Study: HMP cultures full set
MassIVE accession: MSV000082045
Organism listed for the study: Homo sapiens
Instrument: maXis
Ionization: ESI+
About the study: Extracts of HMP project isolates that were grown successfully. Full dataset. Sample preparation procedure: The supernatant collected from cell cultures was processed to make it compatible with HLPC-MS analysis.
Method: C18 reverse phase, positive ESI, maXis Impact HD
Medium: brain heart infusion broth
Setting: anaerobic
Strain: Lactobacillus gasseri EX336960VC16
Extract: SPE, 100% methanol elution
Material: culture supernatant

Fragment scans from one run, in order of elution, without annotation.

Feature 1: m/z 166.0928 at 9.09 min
84.0654	18
103.0531	15
107.0577	30
109.0945	18
120.0791	100
121.0819	26
124.0865	65
125.0793	36
140.0741	15
148.0757	16

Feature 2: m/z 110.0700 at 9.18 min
79.0012	9
79.9970	8
83.0643	8
84.0036	12
84.0606	11
88.0032	68
97.0088	9
97.0948	10
97.9984	9
110.0709	100

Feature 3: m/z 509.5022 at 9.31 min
226.2201	15
253.2669	18
254.2467	92
255.2513	14
271.2747	35
281.2924	27
282.2802	100
283.2871	14
299.3066	60
509.5065	51

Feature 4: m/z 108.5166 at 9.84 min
106.0141	100

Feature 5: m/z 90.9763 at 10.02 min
78.9998	31
79.9945	10
83.9969	15
88.0033	100
89.0019	19

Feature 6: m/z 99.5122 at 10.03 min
77.9999	16
78.9983	27
79.9945	9
87.0039	59
88.0038	100
89.0023	31
89.9990	7
96.0085	15
97.0090	88
98.0050	26

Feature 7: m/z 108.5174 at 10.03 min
77.0008	6
78.0000	18
82.9969	3
87.0039	100
88.0032	3
96.0096	33
96.9971	2
98.0037	3
99.9469	3

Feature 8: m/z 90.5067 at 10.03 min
77.9983	21
78.9985	30
79.9953	3
82.9960	5
87.0037	100
88.0041	67
89.0012	4
